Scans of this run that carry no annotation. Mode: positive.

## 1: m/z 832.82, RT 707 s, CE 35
<pre>
425.00,5
431.01,5
560.96,9
696.81,100
717.85,5
718.85,9
738.87,13
813.86,4
814.87,9
</pre>

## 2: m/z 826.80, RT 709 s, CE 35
<pre>
544.72,7
560.71,7
689.61,22
690.77,100
707.50,5
708.53,5
711.89,14
712.87,14
731.90,4
732.81,21
762.78,4
782.62,3
808.01,5
808.74,19
</pre>

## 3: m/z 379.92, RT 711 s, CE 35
<pre>
158.88,10
221.13,12
244.06,71
265.29,21
266.03,19
283.05,14
285.06,32
285.92,100
294.83,22
360.40,38
361.27,58
361.94,94
362.92,21
379.86,17
</pre>

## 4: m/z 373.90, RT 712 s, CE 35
<pre>
108.10,9
158.78,30
260.00,9
279.23,13
280.18,18
329.21,16
330.02,6
337.96,6
353.52,9
355.07,100
355.90,69
357.01,69
358.09,4
373.87,10
</pre>

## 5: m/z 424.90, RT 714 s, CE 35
<pre>
158.88,100
330.93,20
405.04,3
405.89,4
406.82,17
424.91,4
</pre>

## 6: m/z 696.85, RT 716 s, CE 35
<pre>
560.80,100
582.89,7
602.71,5
678.03,3
678.85,7
</pre>

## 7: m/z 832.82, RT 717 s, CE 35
<pre>
424.94,5
431.05,5
560.99,11
696.81,100
717.97,7
718.90,10
738.22,2
738.92,11
813.92,5
814.73,8
</pre>

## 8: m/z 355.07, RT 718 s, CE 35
<pre>
266.95,100
284.99,12
336.85,9
339.01,4
</pre>

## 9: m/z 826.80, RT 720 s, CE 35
<pre>
544.86,4
560.90,5
689.91,18
690.87,100
707.97,8
708.59,3
711.34,5
712.14,8
712.89,15
731.97,3
732.83,28
780.52,4
807.97,10
808.80,24
</pre>

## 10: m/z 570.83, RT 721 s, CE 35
<pre>
436.01,5
436.93,54
457.92,17
458.97,47
475.89,4
477.93,8
478.98,26
500.99,4
528.45,4
536.98,5
553.03,8
554.09,21
554.82,100
555.88,21
</pre>

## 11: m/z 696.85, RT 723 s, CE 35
<pre>
560.84,100
583.00,4
602.90,5
678.26,2
678.90,7
</pre>

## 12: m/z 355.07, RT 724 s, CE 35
<pre>
260.97,2
267.00,100
285.03,9
336.82,7
338.95,3
</pre>

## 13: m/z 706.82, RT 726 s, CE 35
<pre>
436.99,15
572.01,22
572.96,72
576.92,8
594.01,39
594.85,61
611.96,8
612.93,9
614.38,21
615.07,53
662.77,12
672.90,24
690.02,18
690.74,100
</pre>

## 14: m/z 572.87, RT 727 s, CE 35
<pre>
436.88,45
458.45,12
459.06,32
476.72,5
477.97,6
478.82,26
496.73,4
509.63,5
528.98,4
534.90,4
536.77,5
554.79,100
555.73,5
572.79,11
</pre>

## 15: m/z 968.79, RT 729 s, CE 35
<pre>
560.92,37
696.77,53
832.01,24
832.85,100
850.71,4
854.03,8
854.73,24
874.82,11
888.82,3
924.80,4
948.38,3
950.51,26
951.87,4
969.09,3
</pre>

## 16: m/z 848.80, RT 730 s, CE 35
<pre>
311.06,11
430.90,22
576.41,34
577.14,16
711.85,53
712.79,99
733.84,52
734.77,86
752.49,16
753.70,20
754.76,36
812.78,11
829.68,60
830.70,100
</pre>

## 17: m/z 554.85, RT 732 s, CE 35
<pre>
418.14,12
418.99,13
440.06,17
441.00,20
460.05,14
460.89,100
468.94,9
478.04,9
478.65,11
510.83,12
536.06,48
536.93,79
537.80,15
554.99,15
</pre>

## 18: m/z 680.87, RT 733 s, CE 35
<pre>
543.82,20
544.99,88
566.33,18
566.99,20
584.72,7
586.89,100
594.90,6
595.89,6
604.61,8
634.76,9
644.78,8
662.08,17
662.81,64
680.70,6
</pre>

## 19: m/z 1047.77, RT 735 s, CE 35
<pre>
640.02,5
775.78,9
826.76,4
910.59,18
911.67,100
932.78,13
933.64,18
952.81,4
953.64,4
962.76,13
1001.39,2
1011.49,3
1028.36,5
1029.42,8
</pre>

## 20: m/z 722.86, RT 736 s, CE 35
<pre>
586.09,11
586.96,65
603.98,8
604.96,9
607.86,27
608.93,58
626.59,7
627.74,12
628.81,79
676.57,8
689.59,6
704.21,33
704.87,100
722.88,10
</pre>

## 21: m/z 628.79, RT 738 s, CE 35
<pre>
424.83,29
491.83,50
492.84,48
513.82,37
514.88,33
534.08,38
535.02,46
551.79,9
564.98,16
581.61,9
593.03,12
609.73,100
610.72,77
629.00,8
</pre>

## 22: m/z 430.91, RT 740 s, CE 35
<pre>
158.95,100
294.91,21
316.85,4
336.88,34
341.19,5
342.07,12
343.13,4
411.93,6
412.93,13
430.99,4
</pre>

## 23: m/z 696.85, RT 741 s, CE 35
<pre>
560.88,100
582.41,2
583.06,3
602.81,9
678.13,2
678.83,7
</pre>

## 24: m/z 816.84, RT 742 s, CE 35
<pre>
430.90,31
544.85,50
680.00,24
680.77,72
701.45,14
702.78,100
722.71,38
740.70,12
770.60,9
780.68,11
797.95,21
798.76,92
799.73,8
816.95,15
</pre>

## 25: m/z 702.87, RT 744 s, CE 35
<pre>
294.84,18
430.95,15
566.12,19
566.95,100
587.98,9
588.95,46
606.70,7
608.61,51
618.07,4
626.73,6
666.92,5
684.00,5
684.75,93
702.87,10
</pre>

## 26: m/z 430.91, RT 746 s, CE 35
<pre>
158.93,100
294.12,2
294.95,19
316.93,2
336.29,3
336.95,28
340.97,5
342.02,15
343.08,6
411.92,4
412.92,17
430.77,3
</pre>

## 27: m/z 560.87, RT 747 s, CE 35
<pre>
158.99,24
423.80,13
424.90,54
445.86,7
447.01,26
466.76,100
475.00,5
483.16,5
514.82,4
523.02,4
541.84,27
542.87,98
543.95,5
561.03,9
</pre>

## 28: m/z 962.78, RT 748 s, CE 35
<pre>
690.76,3
826.21,12
826.93,100
848.64,8
868.86,10
944.14,4
944.86,4
</pre>

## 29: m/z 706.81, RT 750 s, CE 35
<pre>
572.17,44
572.80,84
591.07,9
593.85,44
594.83,58
614.13,20
614.90,88
632.77,9
672.58,15
673.31,8
674.14,8
689.97,17
690.82,100
692.11,12
</pre>

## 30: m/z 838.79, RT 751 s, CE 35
<pre>
430.95,32
566.87,15
701.14,13
701.91,38
702.81,100
723.82,39
724.76,52
743.77,11
744.71,26
753.91,9
802.68,12
819.85,51
820.86,65
838.74,10
</pre>

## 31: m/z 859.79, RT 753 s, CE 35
<pre>
587.07,7
722.76,51
723.83,52
744.91,58
745.80,87
762.95,12
763.68,14
764.88,30
765.81,20
813.76,9
822.87,7
840.70,61
841.64,100
842.58,16
</pre>

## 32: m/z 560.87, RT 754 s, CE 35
<pre>
158.96,16
423.90,5
424.91,47
446.00,5
446.98,13
464.58,4
465.92,8
466.85,65
484.67,7
522.78,5
541.04,9
541.90,21
542.76,100
543.71,6
</pre>

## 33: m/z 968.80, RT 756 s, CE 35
<pre>
560.86,32
696.79,31
832.25,21
832.94,100
842.59,7
853.98,17
854.73,29
871.93,5
872.74,8
874.65,27
883.35,5
905.79,5
949.64,6
950.70,25
</pre>

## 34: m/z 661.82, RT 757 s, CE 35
<pre>
524.89,41
525.97,59
546.94,64
547.91,24
566.75,100
567.84,65
576.99,25
584.44,15
585.40,16
625.41,19
641.54,14
642.93,85
643.86,95
661.83,19
</pre>

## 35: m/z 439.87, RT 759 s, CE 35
<pre>
158.93,7
302.87,21
304.07,18
325.11,7
325.89,19
343.25,9
345.08,18
345.89,10
394.88,6
404.04,4
420.91,88
421.97,100
422.95,8
439.52,22
</pre>

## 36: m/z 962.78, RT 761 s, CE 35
<pre>
561.01,4
690.81,3
826.23,23
826.88,100
847.61,2
848.57,3
866.56,2
868.84,12
943.82,4
944.60,3
</pre>

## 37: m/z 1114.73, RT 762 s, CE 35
<pre>
696.58,15
706.22,6
841.78,11
842.67,12
961.70,5
977.74,34
978.67,100
999.48,20
1000.49,27
1020.60,8
1028.81,9
1068.51,6
1095.78,13
1096.76,26
</pre>

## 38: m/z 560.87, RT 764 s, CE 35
<pre>
158.87,19
424.40,21
425.09,51
446.88,15
465.84,14
466.96,83
484.73,6
516.27,7
524.84,6
540.83,9
541.98,44
542.83,100
543.88,10
560.88,17
</pre>

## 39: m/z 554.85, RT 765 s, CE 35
<pre>
418.88,27
424.85,5
440.08,3
440.95,19
458.56,4
460.77,91
477.66,7
478.86,6
518.68,7
535.07,8
536.06,21
536.82,100
537.89,8
555.02,11
</pre>

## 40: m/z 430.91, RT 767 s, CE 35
<pre>
158.93,100
294.91,18
317.00,4
336.87,33
341.11,5
342.07,10
343.11,5
411.99,5
412.90,17
430.92,3
</pre>

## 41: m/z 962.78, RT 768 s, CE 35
<pre>
560.68,2
690.92,2
826.14,28
826.77,100
844.63,2
847.67,2
848.74,9
868.75,16
943.82,5
944.70,7
</pre>

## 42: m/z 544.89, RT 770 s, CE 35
<pre>
158.94,18
407.78,2
408.85,4
429.89,5
430.99,22
450.44,13
451.07,18
459.89,2
481.97,2
508.34,3
526.81,100
527.92,5
544.95,9
</pre>

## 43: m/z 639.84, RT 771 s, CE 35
<pre>
502.92,42
503.90,31
525.03,29
525.93,25
542.82,13
544.83,37
545.87,87
554.99,10
579.02,11
603.23,12
619.87,14
620.91,100
621.85,86
622.78,19
</pre>

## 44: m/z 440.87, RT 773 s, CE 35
<pre>
158.91,24
303.62,5
305.09,9
325.79,16
326.82,8
345.86,5
347.00,20
354.97,2
421.17,7
421.86,43
422.82,100
423.98,6
440.91,5
</pre>

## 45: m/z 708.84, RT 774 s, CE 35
<pre>
571.86,26
572.94,69
576.86,6
593.78,41
594.89,47
613.25,6
614.75,100
632.43,16
672.81,17
688.79,10
690.00,17
690.79,96
691.81,14
708.75,6
</pre>

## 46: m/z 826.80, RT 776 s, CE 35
<pre>
560.96,4
596.72,3
690.00,17
690.84,100
707.46,4
708.28,6
711.71,12
712.84,15
732.02,5
732.78,17
790.59,4
807.75,10
808.71,29
826.75,6
</pre>

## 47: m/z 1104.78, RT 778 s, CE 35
<pre>
560.78,10
696.73,25
832.14,12
832.77,13
967.89,40
968.74,100
989.56,17
990.55,30
1008.63,17
1009.98,11
1010.74,21
1058.69,8
1085.16,9
1086.94,19
</pre>

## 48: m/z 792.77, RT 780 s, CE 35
<pre>
655.77,30
656.77,44
677.83,32
678.82,54
695.85,14
698.83,32
707.69,10
730.00,10
745.78,9
746.83,11
756.50,13
773.67,43
774.69,100
792.75,13
</pre>

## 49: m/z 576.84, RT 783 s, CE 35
<pre>
310.95,8
439.90,12
440.88,24
461.80,22
462.84,54
482.09,17
483.00,37
491.82,9
532.21,8
540.96,9
558.25,55
558.85,100
559.76,9
576.91,16
</pre>

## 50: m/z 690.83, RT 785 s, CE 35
<pre>
553.40,3
554.21,7
554.95,20
572.16,7
576.07,7
576.89,11
596.86,100
614.18,6
614.87,5
654.77,4
670.51,4
671.94,12
672.84,31
690.56,9
</pre>

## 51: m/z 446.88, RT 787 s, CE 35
<pre>
174.94,54
310.11,6
310.96,16
332.77,22
350.81,6
352.28,7
352.95,19
403.14,8
410.82,15
426.77,11
427.76,15
428.78,100
429.94,18
446.92,9
</pre>

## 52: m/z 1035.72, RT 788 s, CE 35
<pre>
626.89,12
898.57,93
899.63,100
903.02,8
918.20,7
920.71,89
921.69,65
939.63,15
940.87,41
941.68,31
971.20,16
988.46,23
1016.74,29
1017.64,73
</pre>

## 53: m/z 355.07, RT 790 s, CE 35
<pre>
260.96,3
266.97,100
284.40,2
285.03,11
336.85,10
339.02,3
</pre>

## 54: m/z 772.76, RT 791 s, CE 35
<pre>
635.87,50
636.89,100
657.78,46
658.81,40
675.52,12
676.64,19
677.81,25
678.67,53
696.80,19
709.78,12
725.68,12
753.78,61
754.91,92
772.67,13
</pre>

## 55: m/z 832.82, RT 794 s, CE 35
<pre>
424.89,5
430.97,3
560.88,16
696.10,15
696.72,100
718.60,20
738.87,15
813.71,8
814.73,16
832.64,2
</pre>

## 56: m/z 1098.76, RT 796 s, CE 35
<pre>
690.82,6
826.67,17
962.20,37
962.83,100
983.62,7
984.23,6
984.96,5
1004.60,9
1079.69,3
1080.72,6
</pre>

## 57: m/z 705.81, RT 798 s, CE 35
<pre>
568.95,40
569.95,45
590.84,53
591.91,38
609.64,20
610.89,37
611.80,53
620.07,7
620.94,8
629.23,17
685.52,9
686.78,68
687.76,100
705.86,12
</pre>

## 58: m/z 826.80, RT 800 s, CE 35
<pre>
560.92,5
690.00,20
690.78,100
708.11,7
708.82,5
711.73,14
712.70,20
729.86,4
732.69,34
780.80,4
790.90,5
807.72,10
808.59,36
826.67,4
</pre>

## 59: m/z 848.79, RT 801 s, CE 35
<pre>
430.92,19
576.92,45
711.85,48
712.85,100
733.81,64
734.75,90
754.00,15
754.65,32
812.80,17
829.12,12
829.89,66
830.75,90
847.22,10
849.00,10
</pre>

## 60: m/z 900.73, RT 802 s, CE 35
<pre>
560.95,79
696.73,62
763.63,64
764.78,96
785.09,13
785.71,43
786.64,64
804.68,14
806.75,30
854.43,24
864.64,9
881.60,65
882.65,100
900.87,16
</pre>

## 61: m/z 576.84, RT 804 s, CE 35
<pre>
440.95,29
461.94,8
462.92,42
481.82,18
482.78,66
491.91,8
530.70,9
532.80,8
540.81,13
545.00,7
558.21,54
558.93,100
559.94,15
576.75,12
</pre>

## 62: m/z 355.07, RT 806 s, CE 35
<pre>
261.09,3
266.98,100
284.97,15
336.82,14
339.06,4
354.95,2
</pre>

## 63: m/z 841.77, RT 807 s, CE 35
<pre>
569.92,13
704.84,58
705.91,74
708.86,19
723.56,9
726.76,74
727.86,90
746.71,17
747.76,30
765.40,8
805.18,9
822.76,62
823.83,100
841.69,19
</pre>

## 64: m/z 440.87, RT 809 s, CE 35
<pre>
158.92,25
304.02,7
304.98,9
325.90,26
326.91,11
346.07,9
346.94,18
382.45,4
396.94,9
421.32,20
422.10,60
422.94,100
423.81,16
440.85,8
</pre>

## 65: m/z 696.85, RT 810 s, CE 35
<pre>
560.22,15
560.91,100
581.93,3
582.97,7
602.84,17
678.74,17
</pre>

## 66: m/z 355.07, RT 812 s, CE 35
<pre>
266.99,100
284.90,14
336.82,17
339.08,4
354.95,2
</pre>

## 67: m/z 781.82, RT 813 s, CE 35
<pre>
560.80,11
645.06,37
645.82,100
666.98,10
667.82,34
685.41,12
687.21,13
687.91,22
696.08,6
696.93,22
735.78,13
762.85,22
763.89,32
781.73,13
</pre>

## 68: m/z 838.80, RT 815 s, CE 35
<pre>
430.98,15
566.91,26
701.88,27
702.80,100
723.69,28
724.83,56
742.33,13
744.10,10
744.79,30
792.35,7
802.78,13
819.64,19
820.66,89
825.07,7
</pre>

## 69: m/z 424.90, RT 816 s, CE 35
<pre>
158.94,100
289.07,4
310.90,3
330.81,26
337.14,2
348.92,3
363.98,3
381.06,2
396.00,2
404.23,3
405.84,13
406.78,46
407.70,7
424.92,8
</pre>

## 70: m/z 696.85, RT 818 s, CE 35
<pre>
560.87,100
582.97,7
602.79,15
678.18,3
678.85,10
</pre>

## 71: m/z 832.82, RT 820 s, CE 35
<pre>
424.96,5
430.91,4
560.92,16
696.30,39
696.97,100
717.82,5
718.85,19
738.16,7
738.81,15
769.37,3
796.88,3
813.74,7
814.69,22
832.90,3
</pre>

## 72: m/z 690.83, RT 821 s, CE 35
<pre>
554.02,8
554.87,28
560.96,4
572.08,5
576.03,9
576.75,19
594.99,5
596.86,100
605.27,4
614.56,8
654.78,5
672.06,11
672.79,36
690.93,4
</pre>

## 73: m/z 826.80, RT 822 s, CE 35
<pre>
560.90,9
689.92,22
690.91,100
707.35,6
708.26,10
711.72,25
712.79,34
730.63,5
731.92,7
732.74,27
782.57,5
807.70,16
808.68,33
826.58,9
</pre>

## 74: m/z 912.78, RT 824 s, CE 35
<pre>
775.77,100
776.74,65
797.70,25
798.60,65
816.23,10
818.77,14
826.70,17
827.74,10
866.73,9
876.76,13
892.57,11
893.68,22
894.64,85
912.83,10
</pre>

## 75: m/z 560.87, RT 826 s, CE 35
<pre>
158.99,14
424.01,18
424.95,41
445.93,9
447.01,18
465.82,10
466.93,80
484.43,8
524.88,9
540.87,7
542.19,53
542.93,100
543.87,14
560.76,17
</pre>

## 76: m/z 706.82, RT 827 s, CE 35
<pre>
498.85,6
569.79,10
570.79,19
592.85,100
609.07,3
610.79,6
612.84,47
621.02,6
630.68,3
660.71,5
670.24,3
671.03,5
688.17,16
688.90,30
</pre>

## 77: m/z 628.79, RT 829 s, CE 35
<pre>
424.98,24
491.81,38
492.84,29
513.92,33
514.90,22
533.79,38
534.92,80
542.86,17
582.72,11
593.02,15
608.97,11
609.87,100
610.85,74
629.00,18
</pre>

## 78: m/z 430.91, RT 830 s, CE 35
<pre>
158.84,100
165.02,2
294.88,26
316.92,4
336.83,52
341.09,9
342.07,15
343.12,7
412.12,8
413.00,24
430.87,4
</pre>

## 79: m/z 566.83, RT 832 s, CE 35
<pre>
430.85,100
451.87,6
452.88,14
471.06,3
472.16,7
472.84,29
521.16,2
530.97,2
546.94,4
548.14,24
548.80,40
549.61,4
566.77,8
</pre>

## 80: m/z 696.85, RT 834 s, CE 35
<pre>
560.81,100
582.13,3
582.94,8
602.77,20
678.69,11
</pre>

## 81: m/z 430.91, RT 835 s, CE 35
<pre>
158.88,100
293.95,2
294.92,23
316.96,5
334.64,2
336.96,64
341.01,6
341.98,14
343.08,8
411.94,6
412.85,22
430.91,5
</pre>

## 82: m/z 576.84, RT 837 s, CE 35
<pre>
439.91,9
440.90,35
462.00,20
462.96,49
482.03,17
482.95,50
500.99,10
513.31,13
540.83,12
557.37,17
558.22,44
558.86,100
559.98,9
576.65,25
</pre>

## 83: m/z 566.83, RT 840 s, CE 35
<pre>
430.34,12
430.98,100
451.83,4
452.82,16
471.04,3
472.66,34
490.75,2
530.75,6
547.16,4
548.07,13
548.91,51
549.92,7
566.75,7
</pre>

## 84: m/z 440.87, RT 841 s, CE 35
<pre>
158.94,30
303.92,7
325.90,18
326.97,8
345.03,5
346.15,8
346.97,18
396.91,4
404.26,3
420.83,8
421.89,84
422.90,100
423.96,17
440.78,16
</pre>

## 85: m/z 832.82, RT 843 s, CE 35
<pre>
424.53,4
425.15,3
431.00,4
560.98,10
696.19,22
696.80,100
718.11,10
718.96,19
737.92,3
738.76,16
813.92,5
814.72,17
815.55,2
832.50,6
</pre>

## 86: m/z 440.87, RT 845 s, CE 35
<pre>
159.01,29
304.91,8
325.94,16
326.95,11
345.82,8
346.98,26
354.98,5
397.14,4
404.50,5
420.83,4
421.87,64
422.86,100
423.97,11
440.93,12
</pre>

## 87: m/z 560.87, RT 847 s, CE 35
<pre>
159.04,12
424.86,54
447.00,20
466.00,12
466.95,50
519.81,6
524.78,10
525.50,5
540.27,6
541.15,10
542.09,29
542.86,100
543.91,11
560.61,17
</pre>

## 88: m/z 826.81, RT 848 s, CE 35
<pre>
560.90,6
689.81,20
690.85,100
696.68,8
708.05,11
711.90,23
712.76,32
730.63,7
732.80,24
780.77,5
790.07,5
807.91,18
808.77,42
826.66,6
</pre>

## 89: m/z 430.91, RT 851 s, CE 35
<pre>
158.87,100
294.75,26
316.95,5
336.93,69
341.01,6
342.08,12
343.09,11
359.12,3
412.04,7
412.93,25
430.90,3
</pre>

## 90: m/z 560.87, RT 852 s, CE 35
<pre>
158.95,11
424.42,18
425.03,42
446.06,9
446.87,21
465.59,7
466.90,85
484.35,8
514.65,7
524.76,15
542.10,46
542.85,100
543.68,16
560.50,24
</pre>

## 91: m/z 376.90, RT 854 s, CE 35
<pre>
262.94,4
280.94,38
283.05,7
298.80,12
338.97,2
341.12,2
356.86,9
358.81,100
376.81,4
</pre>

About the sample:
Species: Homo sapiens
Mass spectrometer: Thermo LTQ XL
Study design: In-gel proteomic characterization of pooled exercise-induced sweat to deepen coverage of the sweat protein content. Pooled sweat was separated on two SDS-PAGE gels with different loading (peptide-based vs protein-based), and gel slices were analysed.
Run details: method: gel loaded with 175ug_Peptide; material: sweat; treatment: exercise on treadmill; fraction: gel slice 11; chromatography: Reversed phase; Easy-Spray PepMap 50µm x 150µm, 100Å, 2µm
Dataset: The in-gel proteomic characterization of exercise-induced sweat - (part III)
